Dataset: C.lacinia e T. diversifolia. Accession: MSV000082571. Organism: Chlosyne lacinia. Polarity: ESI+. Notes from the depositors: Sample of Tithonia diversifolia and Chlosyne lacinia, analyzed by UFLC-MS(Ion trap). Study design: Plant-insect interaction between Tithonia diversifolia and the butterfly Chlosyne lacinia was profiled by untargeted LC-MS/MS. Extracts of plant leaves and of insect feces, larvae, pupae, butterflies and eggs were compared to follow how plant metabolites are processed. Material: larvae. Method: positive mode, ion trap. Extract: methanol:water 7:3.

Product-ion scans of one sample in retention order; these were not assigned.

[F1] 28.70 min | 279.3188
[219.1116, 999], [149.0608, 306], [201.1216, 238], [204.9936, 172], [262.3043, 55].

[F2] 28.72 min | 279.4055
[219.1115, 999], [149.1271, 441], [205.0701, 260], [201.1320, 182], [166.9918, 35], [223.1607, 32], [261.1797, 21].

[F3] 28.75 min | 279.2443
[219.1488, 999], [149.1236, 266], [201.0795, 120], [205.1108, 55], [135.0856, 32], [260.1794, 23], [221.0230, 23], [225.2108, 20].

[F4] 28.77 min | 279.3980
[219.0929, 999], [201.0499, 125], [205.1223, 102], [223.1263, 92], [201.2473, 77], [220.2418, 70], [149.0669, 69], [221.1170, 57], [217.2108, 29].

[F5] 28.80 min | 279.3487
[219.1122, 999], [201.1037, 376], [149.1078, 322], [205.1123, 258], [204.8628, 47], [193.9738, 46], [261.2988, 40], [234.1480, 33], [237.9920, 24].

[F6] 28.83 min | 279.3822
[219.1376, 999], [149.1323, 400], [201.1381, 137], [205.1365, 99], [191.1796, 31], [223.2107, 25].

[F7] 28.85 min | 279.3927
[219.1225, 999], [201.0994, 305], [149.1381, 142], [205.1368, 62], [173.1170, 45], [251.2732, 33], [217.1481, 29], [191.1793, 23].

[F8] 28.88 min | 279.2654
[219.1352, 999], [149.1462, 307], [201.0828, 220], [205.1241, 158], [270.1170, 46], [261.1765, 27], [233.1996, 24].

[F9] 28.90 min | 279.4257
[219.1421, 999], [205.1310, 186], [201.0508, 183], [149.0450, 155].

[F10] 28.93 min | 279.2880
[219.1384, 999], [149.1101, 217], [201.1691, 137], [205.0867, 92], [237.9294, 26].

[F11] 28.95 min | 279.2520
[219.1221, 999], [149.1033, 391], [201.1485, 275], [205.1571, 119], [243.1945, 64], [223.0541, 27], [191.1796, 22].

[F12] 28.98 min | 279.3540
[219.1300, 999], [149.0995, 320], [201.1004, 150], [204.8832, 80], [205.1547, 49], [232.2116, 22], [233.1482, 21].

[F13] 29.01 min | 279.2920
[219.1243, 999], [149.1180, 300], [201.1070, 167], [261.0857, 77], [205.1314, 76], [167.1797, 45], [215.0863, 32], [206.1170, 27], [191.2108, 25], [221.1795, 22].

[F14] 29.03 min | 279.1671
[219.1274, 999], [149.1631, 441], [201.0921, 181], [205.0785, 141], [194.0799, 40], [261.2568, 35], [107.1169, 33], [215.1479, 33], [223.0544, 33], [183.1178, 28], [237.2108, 25], [233.1482, 22], [205.1876, 20].

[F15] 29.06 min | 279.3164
[219.1333, 999], [149.1607, 303], [205.0841, 128], [201.0637, 67], [233.2109, 31], [121.1169, 21].

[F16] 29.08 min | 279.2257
[219.1219, 999], [149.1512, 395], [205.1201, 129], [201.1351, 87], [261.1556, 44], [243.1298, 35], [222.1949, 28], [187.1483, 22], [260.1173, 22].

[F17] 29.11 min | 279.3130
[219.1407, 999], [149.0861, 272], [201.1283, 227], [205.1440, 72], [221.0545, 37], [261.2839, 23].

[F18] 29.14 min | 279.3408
[219.1147, 999], [149.1188, 309], [201.0924, 258], [205.1103, 85], [215.1794, 48], [187.1481, 38], [223.2418, 36], [261.2740, 34], [233.2421, 22], [251.1482, 20].

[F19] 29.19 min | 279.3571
[219.1463, 999], [149.0871, 385], [201.1747, 149], [205.1189, 136], [261.1481, 61], [211.1483, 32], [220.0859, 28], [243.1907, 22].

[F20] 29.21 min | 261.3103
[243.1531, 999], [215.1552, 895], [234.0858, 130], [173.1047, 120], [225.0417, 119], [192.9920, 116], [175.2108, 116], [197.1852, 108], [165.0234, 93], [171.1961, 61], [201.0629, 59], [217.0854, 39], [199.1544, 30], [219.1782, 26], [233.2104, 24].

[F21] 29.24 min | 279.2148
[219.0969, 999], [149.1271, 255], [201.0967, 145], [205.0611, 108], [260.2109, 27], [233.1171, 22].

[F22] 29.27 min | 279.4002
[219.1257, 999], [149.0781, 332], [201.1236, 244], [205.0494, 175], [262.2728, 46], [173.1795, 38], [243.2732, 35], [222.2105, 22].

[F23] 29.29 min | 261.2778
[215.1663, 999], [243.1868, 409], [201.0317, 185], [203.0547, 178], [137.1483, 148], [233.2333, 121], [225.0934, 71], [201.2422, 62], [197.1790, 51].

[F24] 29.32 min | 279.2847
[219.1278, 999], [149.1180, 300], [205.1645, 236], [201.0628, 128], [204.9276, 106], [235.1482, 73], [221.1170, 64], [260.2875, 59], [255.0231, 57], [222.2733, 51], [220.2420, 49], [261.0233, 47], [241.9296, 44], [233.1048, 42].

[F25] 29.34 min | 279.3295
[219.0983, 999], [149.1670, 644], [201.0662, 274], [205.0688, 102], [243.2420, 72], [215.2574, 26], [260.9619, 20].

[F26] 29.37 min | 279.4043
[219.1231, 999], [149.1010, 262], [205.1883, 220], [201.1418, 217], [164.9923, 21], [194.0857, 20].

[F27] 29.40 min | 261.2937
[243.1690, 999], [215.1350, 569], [233.2044, 275], [173.1306, 213], [201.1013, 182], [225.2501, 156], [161.1746, 144], [217.1762, 109], [219.1955, 92], [191.1795, 91], [189.0546, 87], [134.1796, 84], [181.1167, 62], [199.1790, 53], [203.0856, 46], [165.2096, 33], [201.2246, 33], [211.0230, 21].

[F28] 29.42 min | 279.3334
[219.0945, 999], [149.1586, 270], [201.1044, 201], [205.1279, 194], [223.1534, 64], [191.1168, 45], [233.1994, 23], [173.0862, 21].

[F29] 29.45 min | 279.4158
[219.0947, 999], [205.1411, 176], [149.0917, 156], [223.2293, 49], [261.0695, 43], [201.1256, 26], [193.9606, 20].

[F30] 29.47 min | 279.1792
[219.1167, 999], [149.0852, 191], [201.1384, 186], [205.0668, 139], [243.2469, 57], [261.2109, 29], [263.0616, 23], [149.1809, 23], [220.1170, 22], [177.0858, 20].

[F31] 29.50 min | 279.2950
[219.1361, 999], [149.1164, 343], [201.0835, 204], [205.1515, 119], [167.0545, 36], [193.9605, 35], [138.0859, 26].

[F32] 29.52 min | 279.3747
[219.1056, 999], [201.1190, 124], [149.1218, 116], [205.1058, 99], [261.2645, 28].

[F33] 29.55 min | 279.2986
[219.1459, 999], [149.1291, 223], [201.0638, 109], [205.1474, 99], [179.1081, 37], [233.1794, 22], [167.1796, 22], [261.2742, 21].

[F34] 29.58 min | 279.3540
[219.1512, 999], [149.1162, 452], [201.0891, 118], [204.9969, 78], [233.1994, 70], [215.1576, 38], [223.1729, 26].

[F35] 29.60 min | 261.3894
[243.1402, 999], [215.1658, 820], [201.1446, 400], [199.2030, 340], [234.0859, 130], [143.1169, 130], [197.1422, 115], [169.0233, 81], [217.1796, 62], [233.0859, 48], [189.1171, 34], [108.0225, 25].

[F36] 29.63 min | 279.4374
[219.1424, 999], [149.1533, 212], [205.1730, 127], [201.1259, 77].

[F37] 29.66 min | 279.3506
[219.1183, 999], [149.1159, 343], [201.1735, 132], [205.1150, 83], [233.1796, 45], [169.0560, 23], [218.2105, 22], [225.0229, 22].

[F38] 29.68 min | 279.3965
[219.1134, 999], [149.1053, 262], [201.1072, 234], [205.0970, 112], [167.1172, 78], [233.1365, 52], [197.2421, 24].

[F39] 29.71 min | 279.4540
[219.0924, 999], [149.1055, 368], [201.0830, 149], [205.0816, 96], [205.2581, 66], [202.0545, 60], [220.1172, 40], [221.1171, 30], [215.2420, 21].

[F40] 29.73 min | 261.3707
[215.2183, 999], [243.1755, 921], [199.2275, 225], [157.1793, 92], [143.1794, 75], [219.0230, 74], [187.1168, 70], [233.2075, 54], [201.1169, 39], [200.1161, 33], [244.1474, 22].

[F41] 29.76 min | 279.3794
[219.0932, 999], [149.1058, 379], [201.1583, 349], [205.1096, 290], [215.0858, 53], [170.9920, 40], [167.0548, 35], [205.2283, 33].

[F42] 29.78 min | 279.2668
[219.1119, 999], [149.1014, 246], [201.1279, 140], [205.1004, 88], [147.0858, 46], [251.2421, 44], [195.2107, 29].

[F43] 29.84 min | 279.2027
[219.1503, 999], [149.1250, 296], [205.1713, 243], [201.1051, 230], [204.7738, 41], [89.1172, 33], [233.2424, 31].

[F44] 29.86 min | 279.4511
[219.1341, 999], [149.1178, 276], [201.0936, 256], [205.1612, 42], [220.1175, 28], [190.1172, 23].

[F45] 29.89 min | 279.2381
[219.1364, 999], [149.1319, 385], [201.1560, 161], [205.0227, 54], [233.1793, 23], [261.1270, 22].

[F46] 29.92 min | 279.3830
[219.1115, 999], [149.0904, 539], [205.1537, 193], [201.1230, 167], [261.3044, 38], [123.1483, 32], [150.1479, 29].

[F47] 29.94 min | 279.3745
[219.1505, 999], [149.0982, 150], [201.1018, 143], [205.1381, 115], [215.0892, 22].

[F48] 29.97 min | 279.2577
[219.1338, 999], [149.1210, 265], [201.1156, 241], [261.2172, 85], [205.1425, 59], [233.2733, 50], [173.0644, 36], [167.0194, 31].

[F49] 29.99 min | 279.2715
[219.1183, 999], [149.0894, 569], [201.1363, 316], [205.0368, 191], [223.1255, 45], [261.1270, 41], [215.0543, 38], [260.2417, 31].

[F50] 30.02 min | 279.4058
[219.1568, 999], [149.1000, 175], [201.1527, 141], [205.1039, 139], [220.2486, 29], [215.1513, 27].

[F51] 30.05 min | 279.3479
[219.1382, 999], [149.1310, 452], [205.1069, 163], [201.1176, 147], [261.2733, 33], [233.1791, 24].
